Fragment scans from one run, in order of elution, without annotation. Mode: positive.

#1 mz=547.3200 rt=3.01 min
529.300 <100>
530.325 <87>
417.254 <46>
487.136 <38>
512.333 <23>
503.121 <20>
489.356 <20>
427.290 <17>
459.381 <16>
471.392 <14>
473.349 <11>
443.304 <11>
357.184 <11>
511.366 <10>
269.156 <10>
453.390 <10>
449.161 <10>
387.209 <10>

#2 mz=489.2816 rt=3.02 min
471.316 <100>
472.249 <78>
480.853 <78>
429.300 <27>
454.269 <19>
431.303 <18>
401.283 <13>
359.290 <9>
297.184 <9>
389.340 <9>
453.266 <8>
443.341 <8>
415.354 <8>
329.121 <8>
427.436 <7>
255.145 <7>
269.211 <7>
445.391 <7>

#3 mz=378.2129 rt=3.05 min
361.141 <100>
99.127 <92>
360.214 <78>
157.066 <42>
123.113 <41>
115.108 <38>
141.113 <36>
111.101 <34>
248.215 <32>
113.115 <31>
343.265 <27>
318.185 <25>
101.038 <22>
333.265 <18>
159.079 <17>
136.963 <17>
363.295 <16>
142.070 <13>

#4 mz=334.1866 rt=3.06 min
317.136 <100>
316.226 <68>
113.085 <44>
101.063 <44>
96.983 <40>
115.128 <37>
171.169 <35>
169.068 <34>
299.154 <24>
157.173 <23>
99.107 <19>
123.100 <17>
167.072 <17>
141.146 <16>
257.163 <15>
111.016 <13>
243.127 <13>
131.063 <12>

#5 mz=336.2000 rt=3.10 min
318.250 <100>
319.151 <42>
101.129 <10>
276.231 <9>
285.153 <8>
301.299 <8>
300.308 <8>
171.222 <7>
248.179 <7>
164.071 <6>
123.123 <6>
131.122 <5>
273.140 <5>
162.128 <5>
277.199 <5>
278.327 <5>
137.181 <4>
178.114 <4>

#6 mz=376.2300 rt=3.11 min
359.185 <100>
157.040 <53>
341.200 <36>
99.077 <35>
97.053 <11>
123.031 <10>
113.145 <9>
299.206 <7>
169.200 <7>
115.081 <6>
109.132 <6>
111.080 <6>
141.145 <5>
331.270 <5>
316.229 <5>
171.164 <4>

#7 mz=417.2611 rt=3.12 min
401.178 <100>
383.155 <25>
341.160 <17>
400.343 <14>
99.109 <11>
157.096 <9>
113.122 <6>
355.249 <6>
123.088 <6>
373.171 <5>
358.332 <5>
137.139 <5>
288.141 <5>
382.056 <4>
169.186 <4>
367.257 <4>

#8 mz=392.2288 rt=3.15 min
375.233 <100>
374.282 <57>
357.096 <32>
99.097 <25>
113.009 <25>
157.091 <21>
97.118 <15>
262.203 <13>
332.210 <10>
123.099 <10>
329.223 <10>
115.046 <10>
127.156 <9>
169.091 <8>
149.119 <8>
373.414 <8>
111.110 <8>
141.073 <8>

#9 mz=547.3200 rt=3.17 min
529.252 <100>
530.272 <58>
417.175 <44>
487.202 <26>
512.350 <21>
459.176 <17>
489.298 <17>
503.352 <14>
471.320 <14>
511.335 <12>
448.919 <11>
485.355 <10>
400.900 <10>
538.085 <9>
488.332 <9>
501.453 <9>
331.264 <9>
470.301 <8>

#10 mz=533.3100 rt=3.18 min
515.266 <100>
516.260 <78>
524.768 <56>
473.199 <46>
498.325 <41>
403.214 <36>
475.179 <29>
445.276 <23>
459.202 <16>
343.142 <13>
329.268 <12>
497.454 <11>
291.052 <11>
457.330 <10>
413.256 <9>
345.200 <9>
489.236 <9>
417.277 <9>

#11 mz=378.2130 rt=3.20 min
361.218 <100>
99.071 <67>
360.213 <60>
248.140 <57>
157.041 <54>
115.041 <46>
113.144 <44>
123.138 <41>
111.149 <32>
343.091 <30>
101.119 <24>
141.071 <21>
318.243 <19>
155.170 <17>
95.076 <17>
85.090 <15>
139.103 <15>
315.094 <14>

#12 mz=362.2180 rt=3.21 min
345.173 <100>
344.339 <27>
99.085 <20>
157.010 <15>
113.099 <12>
97.069 <11>
115.125 <10>
111.110 <8>
327.178 <7>
302.267 <7>
141.133 <7>
317.227 <6>
123.116 <6>
299.179 <5>
95.101 <5>
232.128 <5>
295.043 <5>
215.182 <4>

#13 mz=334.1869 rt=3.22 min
317.170 <100>
316.118 <56>
171.160 <36>
169.157 <27>
167.106 <20>
149.100 <16>
157.155 <15>
99.058 <15>
113.119 <14>
111.073 <12>
215.163 <10>
225.151 <9>
299.188 <9>
259.225 <8>
204.215 <8>
79.046 <7>
141.153 <7>
239.065 <7>

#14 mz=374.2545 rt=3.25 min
146.081 <100>
357.178 <99>
356.353 <18>
339.104 <16>
113.011 <15>
297.147 <14>
311.278 <9>
329.292 <8>
111.125 <6>
169.093 <6>
97.088 <6>

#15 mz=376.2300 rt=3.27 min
359.064 <100>
157.097 <48>
341.169 <36>
99.040 <33>
97.048 <11>
123.146 <9>
299.079 <8>
169.132 <6>
171.143 <6>
111.112 <5>
313.286 <5>
331.219 <5>
141.116 <5>
340.319 <5>
115.156 <5>
301.155 <4>
316.211 <4>

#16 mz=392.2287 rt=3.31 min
375.256 <100>
374.155 <65>
357.214 <33>
99.069 <29>
113.091 <22>
97.070 <18>
157.125 <17>
329.101 <16>
115.032 <15>
332.299 <14>
171.071 <11>
123.143 <10>
111.068 <10>
356.417 <10>
141.161 <9>
262.300 <9>
280.145 <9>
127.130 <8>

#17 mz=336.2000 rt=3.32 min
318.126 <100>
319.123 <38>
278.245 <12>
101.126 <9>
301.152 <9>
290.177 <8>
122.952 <8>
164.162 <8>
276.213 <8>
115.120 <6>
273.214 <6>
111.054 <6>
137.148 <6>
131.120 <6>
300.216 <6>
222.156 <5>
308.299 <5>
179.142 <5>

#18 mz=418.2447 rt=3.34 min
401.233 <100>
402.194 <43>
359.168 <18>
384.321 <13>
274.987 <12>
383.358 <11>
361.271 <11>
375.335 <10>
123.052 <9>
373.348 <8>
363.387 <7>
127.128 <7>
317.322 <7>
345.402 <6>
191.243 <6>
305.218 <6>
391.184 <6>
97.115 <5>

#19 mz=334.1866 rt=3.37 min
317.189 <100>
316.225 <57>
97.118 <34>
113.138 <32>
171.123 <31>
101.030 <31>
169.122 <30>
299.250 <22>
148.978 <21>
111.059 <20>
157.156 <20>
167.096 <18>
115.091 <16>
155.187 <15>
109.146 <15>
298.215 <12>
123.101 <11>
141.118 <11>

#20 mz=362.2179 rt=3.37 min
345.145 <100>
344.306 <21>
157.113 <14>
113.013 <14>
99.063 <12>
327.305 <10>
97.089 <10>
115.150 <10>
123.142 <8>
101.019 <7>
232.190 <7>
295.253 <7>
302.232 <6>
181.169 <6>
299.149 <6>
111.128 <5>
285.169 <4>

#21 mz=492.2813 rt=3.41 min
492.275 <100>
475.224 <95>
474.286 <63>
362.245 <57>
457.270 <31>
123.079 <21>
432.336 <20>
113.075 <20>
157.028 <17>
131.101 <16>
248.090 <14>
111.059 <14>
141.094 <13>
415.291 <13>
243.126 <13>
473.520 <11>
169.192 <11>
456.278 <10>

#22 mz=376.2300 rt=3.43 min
359.155 <100>
157.045 <53>
341.180 <41>
99.059 <36>
358.201 <22>
97.026 <15>
113.079 <9>
115.024 <8>
141.144 <7>
169.082 <7>
299.165 <7>
246.119 <6>
111.041 <6>
331.242 <5>
301.131 <5>
109.087 <5>
316.364 <5>
123.141 <5>

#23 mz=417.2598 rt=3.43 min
401.181 <100>
383.133 <28>
400.385 <19>
341.085 <14>
373.166 <9>
99.072 <8>
157.136 <7>
358.265 <6>
97.053 <6>
355.311 <5>
169.118 <5>
111.093 <4>
113.096 <4>
288.249 <4>
123.026 <4>

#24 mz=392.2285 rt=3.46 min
375.121 <100>
374.223 <59>
357.263 <28>
157.074 <27>
113.017 <21>
99.061 <20>
97.052 <14>
171.149 <12>
329.335 <12>
111.101 <11>
115.052 <10>
341.205 <9>
149.063 <9>
332.316 <9>
373.391 <8>
347.244 <8>
346.321 <7>
109.070 <7>

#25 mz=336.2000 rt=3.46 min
318.209 <100>
97.065 <70>
131.071 <55>
123.080 <50>
169.086 <44>
164.106 <37>
318.242 <37>
138.092 <36>
113.059 <35>
242.761 <30>
149.980 <28>
170.791 <27>
152.915 <27>

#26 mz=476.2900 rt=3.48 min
459.231 <100>
441.137 <30>
458.490 <25>
346.175 <12>
399.180 <9>
123.043 <8>
157.084 <8>
113.003 <7>
416.374 <6>
99.034 <5>
413.233 <5>
111.144 <4>
431.282 <4>
215.110 <4>

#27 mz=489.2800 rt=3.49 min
489.282 <100>
471.231 <50>
472.244 <46>
480.766 <34>
454.306 <14>
429.194 <14>
359.227 <11>
401.265 <9>
445.227 <8>
453.175 <6>
431.186 <6>
369.277 <4>
255.074 <4>
385.216 <4>
426.336 <4>
357.184 <4>
271.098 <4>
389.230 <4>

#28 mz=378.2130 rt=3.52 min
360.251 <100>
361.260 <92>
99.074 <54>
157.143 <42>
97.085 <41>
115.029 <39>
113.051 <38>
141.030 <37>
111.066 <37>
248.065 <33>
101.109 <32>
343.377 <16>
159.096 <16>
142.129 <15>
315.161 <14>
318.233 <14>
137.076 <13>
342.348 <13>

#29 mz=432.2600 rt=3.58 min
415.209 <100>
397.019 <13>
414.202 <11>
113.103 <6>
355.111 <4>

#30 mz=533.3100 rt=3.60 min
515.404 <100>
524.917 <78>
516.305 <65>
473.246 <37>
403.288 <35>
498.337 <23>
445.235 <22>
475.217 <22>
497.388 <15>
473.959 <14>
401.378 <13>
487.355 <12>
343.262 <12>
457.311 <11>
514.732 <11>
527.843 <10>
459.295 <10>
311.240 <10>

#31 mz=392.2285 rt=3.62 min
375.194 <100>
374.224 <66>
113.075 <26>
357.229 <23>
157.021 <22>
99.085 <21>
115.036 <15>
169.155 <14>
141.159 <9>
329.280 <9>
125.126 <9>
279.188 <9>
332.353 <9>
262.220 <9>
123.076 <9>
153.128 <8>
341.147 <8>
280.274 <7>

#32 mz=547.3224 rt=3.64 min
547.315 <100>
529.230 <61>
530.261 <40>
417.252 <31>
487.147 <22>
512.276 <20>
489.200 <11>
459.343 <10>
503.365 <8>
473.311 <7>
471.361 <7>
357.231 <7>
447.278 <6>
305.098 <6>
470.452 <6>
496.411 <6>
361.059 <5>
373.102 <5>

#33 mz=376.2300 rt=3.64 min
359.153 <100>
157.059 <54>
99.023 <35>
341.234 <35>
358.265 <18>
113.110 <14>
97.085 <11>
111.120 <9>
299.215 <9>
123.163 <8>
169.089 <8>
141.128 <6>
316.287 <6>
115.068 <6>
313.278 <6>
127.133 <5>
357.397 <5>
301.078 <5>

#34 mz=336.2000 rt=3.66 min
318.201 <100>
319.209 <54>
300.229 <18>
101.140 <13>
99.115 <12>
290.263 <11>
111.074 <11>
301.203 <10>
97.086 <9>
137.055 <9>
278.175 <7>
157.161 <7>
131.125 <6>
247.057 <6>
171.217 <6>
178.184 <5>
138.116 <5>
181.123 <4>

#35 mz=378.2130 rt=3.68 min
361.195 <100>
99.033 <74>
360.250 <68>
115.112 <54>
157.157 <54>
97.038 <36>
113.122 <33>
123.068 <33>
141.129 <27>
248.246 <25>
101.039 <24>
111.144 <20>
159.096 <15>
318.155 <14>
231.121 <14>
343.151 <13>
359.392 <13>
137.071 <10>

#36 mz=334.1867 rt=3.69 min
317.122 <100>
316.208 <67>
171.081 <37>
97.111 <32>
157.143 <28>
99.127 <22>
115.052 <22>
109.114 <21>
123.117 <20>
169.113 <20>
299.184 <17>
113.122 <17>
111.134 <16>
139.158 <14>
149.147 <11>
257.079 <11>
211.221 <10>
125.076 <9>

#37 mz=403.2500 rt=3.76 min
385.222 <100>
386.207 <83>
329.148 <33>
343.170 <19>
345.276 <15>
368.360 <15>
357.286 <14>
283.182 <12>
123.152 <11>
326.161 <10>
271.202 <9>
361.277 <9>
255.201 <9>
359.171 <8>
367.286 <8>
219.179 <8>
211.119 <7>
375.236 <7>

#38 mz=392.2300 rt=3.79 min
375.118 <100>
392.224 <63>
374.192 <57>
357.122 <34>
99.077 <25>
113.011 <24>
157.035 <23>
97.130 <12>
169.116 <12>
115.111 <11>
123.111 <10>
373.295 <9>
341.187 <9>
153.017 <9>
111.125 <9>
329.250 <8>
101.093 <8>
262.242 <8>

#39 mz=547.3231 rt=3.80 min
529.381 <100>
530.300 <94>
512.404 <34>
487.273 <34>
489.308 <33>
417.349 <31>
503.366 <16>
528.525 <15>
501.417 <14>
511.411 <13>
459.310 <13>
470.276 <12>
449.196 <11>
433.395 <9>
471.194 <9>
485.452 <9>
359.294 <9>
427.305 <9>

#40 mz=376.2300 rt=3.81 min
359.170 <100>
157.016 <52>
341.177 <42>
99.035 <34>
358.332 <24>
97.127 <10>
299.147 <10>
123.127 <9>
113.123 <8>
315.914 <8>
111.032 <7>
141.081 <7>
313.229 <6>
169.034 <6>
171.068 <5>
125.028 <5>
115.152 <5>
101.047 <5>

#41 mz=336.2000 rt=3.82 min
318.238 <100>
319.236 <26>
115.112 <16>
248.102 <14>
123.135 <13>
301.240 <12>
101.079 <11>
300.313 <10>
294.028 <10>
290.275 <9>
276.230 <8>
206.150 <8>
222.241 <7>
204.252 <7>
285.213 <7>
278.247 <7>
99.067 <6>
262.203 <6>

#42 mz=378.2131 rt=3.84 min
361.273 <100>
378.213 <66>
360.211 <45>
99.072 <41>
157.038 <40>
248.221 <36>
97.049 <34>
115.060 <32>
141.076 <29>
113.099 <27>
123.126 <26>
101.090 <22>
343.233 <22>
318.176 <22>
111.097 <22>
231.109 <17>
155.168 <15>
139.120 <15>

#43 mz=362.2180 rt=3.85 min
345.121 <100>
344.218 <28>
157.081 <21>
113.047 <19>
99.076 <18>
97.099 <16>
123.065 <13>
115.024 <11>
111.030 <10>
232.221 <10>
327.270 <8>
101.078 <6>
181.185 <6>
285.141 <4>
299.252 <4>

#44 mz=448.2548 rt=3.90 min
431.186 <100>
413.095 <36>
318.195 <33>
430.390 <27>
169.048 <26>
123.117 <19>
115.049 <17>
99.065 <15>
157.060 <14>
97.110 <11>
101.130 <11>
113.128 <11>
141.039 <10>
187.028 <9>
371.211 <9>
204.121 <9>
108.992 <9>
165.047 <8>

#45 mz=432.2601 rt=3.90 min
416.244 <100>
415.237 <75>
398.202 <15>
373.295 <10>
375.289 <10>
397.384 <9>
303.197 <7>
389.076 <7>
387.328 <6>
275.107 <6>
123.083 <6>
345.366 <6>
302.232 <4>
289.183 <4>
320.981 <4>

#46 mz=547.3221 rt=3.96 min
547.320 <100>
529.290 <55>
530.279 <41>
417.194 <28>
512.225 <22>
487.271 <16>
459.254 <13>
489.283 <12>
343.202 <8>
511.305 <7>
285.337 <7>
528.645 <6>
471.264 <6>
503.402 <6>
345.128 <6>
538.571 <6>
470.489 <6>
415.248 <5>

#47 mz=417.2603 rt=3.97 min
401.089 <100>
383.294 <16>
341.148 <9>
157.098 <9>
99.135 <8>
373.224 <5>
113.066 <5>
97.123 <5>
123.075 <5>
358.289 <4>
169.122 <4>
355.250 <4>

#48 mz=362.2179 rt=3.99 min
345.180 <100>
99.066 <24>
344.408 <20>
113.062 <13>
157.110 <13>
123.138 <11>
302.155 <11>
101.066 <9>
326.222 <6>
327.168 <6>
232.280 <5>
111.130 <5>
299.154 <5>
139.092 <5>
285.142 <4>
137.164 <4>

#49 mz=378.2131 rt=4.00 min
360.376 <100>
378.215 <89>
361.187 <74>
99.069 <52>
115.021 <49>
157.130 <47>
111.078 <36>
141.163 <34>
248.221 <31>
123.079 <27>
343.146 <24>
101.122 <12>
137.122 <11>
171.169 <10>
333.264 <10>
231.274 <10>
318.106 <10>
121.084 <10>

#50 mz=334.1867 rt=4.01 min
317.139 <100>
316.225 <57>
97.118 <32>
171.108 <31>
101.123 <28>
169.197 <27>
157.113 <25>
99.138 <18>
299.247 <16>
113.139 <16>
204.221 <14>
125.115 <13>
289.135 <12>
149.151 <12>
274.245 <12>
109.097 <11>
139.000 <10>
167.088 <10>

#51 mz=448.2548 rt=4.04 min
431.202 <100>
413.246 <34>
169.140 <33>
430.440 <32>
318.176 <32>
115.121 <22>
157.015 <16>
99.097 <16>
97.012 <16>
123.047 <14>
113.057 <13>
371.209 <13>
109.034 <11>
125.104 <11>
141.087 <10>
397.136 <9>
381.254 <9>
111.100 <9>

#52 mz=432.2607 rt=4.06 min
416.197 <100>
415.301 <81>
397.253 <15>
373.268 <12>
398.204 <11>
375.133 <8>
387.362 <7>
303.227 <7>
113.059 <7>
389.196 <6>
321.119 <6>
345.194 <6>
275.188 <6>
356.294 <5>
123.133 <5>
388.073 <5>
323.004 <4>
207.211 <4>

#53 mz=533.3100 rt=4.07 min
515.259 <100>
524.881 <73>
516.353 <56>
473.231 <39>
498.324 <32>
475.053 <27>
403.180 <23>
459.171 <14>
473.880 <14>
445.225 <14>
435.149 <13>
521.936 <13>
471.388 <12>
497.182 <11>
489.353 <11>
303.171 <11>
255.029 <10>
433.325 <10>

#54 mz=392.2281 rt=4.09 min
375.274 <100>
392.233 <80>
374.334 <70>
357.147 <41>
113.044 <25>
99.053 <22>
157.176 <20>
115.082 <17>
97.011 <16>
262.146 <14>
101.070 <13>
329.279 <12>
332.245 <11>
341.292 <11>
123.129 <11>
169.163 <10>
111.110 <10>
141.123 <9>

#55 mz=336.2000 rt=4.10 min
318.224 <100>
319.111 <49>
300.227 <22>
115.115 <19>
278.255 <18>
101.028 <17>
290.269 <11>
248.233 <11>
218.187 <11>
276.218 <11>
222.097 <10>
123.097 <10>
99.088 <10>
220.116 <9>
294.262 <9>
164.157 <9>
301.128 <8>
169.186 <8>

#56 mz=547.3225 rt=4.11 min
529.330 <100>
530.256 <77>
512.313 <50>
417.299 <48>
487.218 <39>
473.037 <25>
459.294 <22>
485.382 <17>
503.086 <17>
489.427 <16>
501.345 <13>
177.137 <12>
355.173 <12>
431.184 <11>
470.323 <11>
538.671 <11>
449.178 <10>
195.182 <10>

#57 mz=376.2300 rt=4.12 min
359.202 <100>
157.052 <53>
341.123 <37>
99.052 <31>
358.296 <22>
113.053 <13>
97.104 <10>
123.087 <7>
101.110 <7>
111.124 <6>
331.287 <6>
299.283 <5>
313.196 <5>
171.198 <5>
169.173 <5>
316.194 <5>
153.192 <4>
325.320 <4>

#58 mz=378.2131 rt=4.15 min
360.345 <100>
361.247 <72>
99.114 <64>
115.102 <58>
157.105 <48>
248.145 <39>
113.101 <39>
141.136 <38>
343.181 <26>
123.151 <24>
318.214 <23>
111.129 <22>
101.128 <21>
327.179 <18>
85.113 <14>
311.288 <10>
132.108 <9>
271.157 <9>

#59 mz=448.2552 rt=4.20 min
431.228 <100>
318.242 <36>
430.313 <33>
169.077 <24>
413.309 <20>
115.029 <15>
123.086 <15>
99.053 <14>
157.024 <14>
113.042 <13>
97.091 <12>
141.104 <12>
109.106 <12>
204.192 <11>
371.281 <11>
111.142 <8>
385.097 <7>
124.938 <7>

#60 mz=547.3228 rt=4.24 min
529.345 <100>
530.232 <68>
417.178 <47>
512.213 <34>
487.160 <29>
489.314 <24>
511.258 <18>
536.159 <15>
471.365 <15>
528.738 <13>
459.293 <11>
503.282 <11>
473.323 <11>
357.243 <10>
538.497 <10>
433.178 <10>
386.998 <10>
449.054 <9>

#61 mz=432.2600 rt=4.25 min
415.204 <100>
397.184 <13>
414.363 <9>
302.161 <8>
123.070 <6>
113.102 <6>
355.292 <5>
157.129 <5>
99.023 <5>
381.229 <5>
111.148 <5>

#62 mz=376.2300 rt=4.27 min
359.171 <100>
157.042 <47>
341.232 <35>
99.013 <35>
358.382 <17>
113.118 <11>
97.044 <10>
316.247 <7>
111.127 <7>
109.129 <7>
169.064 <6>
313.083 <6>
115.137 <6>
101.136 <6>
123.081 <5>
153.023 <5>
299.032 <5>
331.322 <4>

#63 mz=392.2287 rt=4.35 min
375.175 <100>
374.235 <51>
357.262 <30>
113.130 <29>
97.115 <20>
157.074 <20>
114.970 <13>
329.228 <11>
356.342 <10>
262.178 <10>
341.177 <10>
101.122 <10>
149.037 <10>
332.373 <9>
169.051 <9>
373.458 <9>
153.167 <8>
334.230 <8>

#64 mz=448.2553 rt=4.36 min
431.196 <100>
318.175 <34>
430.309 <31>
169.112 <29>
413.329 <26>
115.024 <20>
99.018 <20>
157.062 <16>
97.104 <16>
141.057 <14>
123.046 <13>
381.274 <12>
109.147 <11>
113.027 <11>
101.060 <11>
204.190 <10>
111.114 <9>
186.998 <8>

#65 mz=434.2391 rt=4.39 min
417.203 <100>
416.365 <33>
399.240 <29>
99.064 <23>
123.018 <15>
304.284 <13>
157.043 <12>
113.083 <11>
97.081 <10>
141.116 <10>
111.121 <9>
415.403 <9>
371.240 <8>
374.189 <8>
229.100 <8>
383.218 <8>
125.077 <7>
215.138 <7>

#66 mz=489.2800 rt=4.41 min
471.300 <100>
472.256 <90>
480.828 <54>
454.275 <30>
429.234 <23>
431.203 <17>
359.263 <15>
401.362 <15>
453.313 <9>
415.130 <8>
426.250 <8>
413.251 <8>
271.257 <8>
443.368 <8>
269.205 <7>
412.303 <7>
417.328 <7>
444.864 <7>

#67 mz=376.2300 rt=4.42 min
359.167 <100>
157.083 <47>
99.031 <34>
341.182 <30>
358.372 <22>
113.025 <13>
97.053 <13>
169.113 <9>
111.028 <8>
171.092 <8>
123.103 <7>
299.051 <7>
115.135 <6>
101.026 <5>
137.146 <5>
141.135 <5>
109.138 <5>
331.170 <5>

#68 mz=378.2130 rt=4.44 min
361.211 <100>
360.204 <85>
115.007 <52>
157.067 <49>
97.040 <49>
99.038 <44>
123.104 <33>
113.110 <30>
248.073 <28>
111.137 <20>
343.209 <16>
142.120 <15>
140.964 <15>
320.190 <13>
318.160 <12>
125.114 <11>
109.118 <11>
227.201 <9>

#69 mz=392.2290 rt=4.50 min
375.187 <100>
374.298 <63>
357.168 <33>
157.071 <20>
113.116 <19>
97.077 <15>
115.108 <15>
99.013 <15>
111.045 <12>
101.044 <12>
332.149 <12>
373.383 <11>
153.150 <10>
127.087 <10>
149.055 <8>
329.264 <7>
109.094 <7>
262.257 <7>

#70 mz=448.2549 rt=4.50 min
431.293 <100>
318.124 <38>
430.280 <34>
413.215 <31>
169.051 <30>
99.059 <22>
371.192 <15>
113.115 <14>
115.036 <14>
97.106 <14>
123.124 <13>
141.051 <12>
157.063 <11>
381.304 <10>
111.075 <9>
204.178 <9>
125.089 <9>
403.319 <8>

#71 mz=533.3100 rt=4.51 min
515.347 <100>
516.290 <67>
524.912 <61>
473.304 <37>
498.300 <29>
403.343 <27>
445.267 <16>
475.430 <16>
269.209 <12>
471.567 <12>
474.769 <11>
527.408 <10>
329.240 <10>
343.239 <10>
522.230 <9>
456.030 <9>
345.268 <9>
497.281 <8>

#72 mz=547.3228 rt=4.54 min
529.242 <100>
530.227 <67>
417.192 <31>
512.213 <25>
487.253 <23>
459.215 <18>
511.238 <16>
489.375 <13>
470.289 <11>
359.251 <10>
473.311 <9>
415.084 <9>
357.254 <9>
447.355 <8>
343.142 <7>
449.037 <7>
503.276 <7>
538.395 <7>

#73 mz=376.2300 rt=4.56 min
359.182 <100>
157.078 <45>
341.170 <39>
99.032 <35>
358.311 <19>
113.145 <11>
115.066 <9>
299.213 <7>
111.129 <7>
331.320 <6>
316.233 <6>
215.176 <6>
301.093 <6>
123.095 <5>
246.253 <5>
125.117 <5>
139.031 <5>
141.143 <4>

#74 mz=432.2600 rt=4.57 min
415.270 <100>
397.139 <14>
432.264 <11>
414.357 <10>
302.311 <8>
113.033 <6>
98.993 <5>
123.103 <5>
111.079 <5>
171.143 <4>
355.249 <4>

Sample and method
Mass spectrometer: LTQ Velos ETD
Study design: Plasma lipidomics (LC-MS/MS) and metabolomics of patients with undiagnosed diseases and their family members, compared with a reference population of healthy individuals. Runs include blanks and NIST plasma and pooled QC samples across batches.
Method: LC-MS/MS lipidomics, positive mode
Run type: blank
Title: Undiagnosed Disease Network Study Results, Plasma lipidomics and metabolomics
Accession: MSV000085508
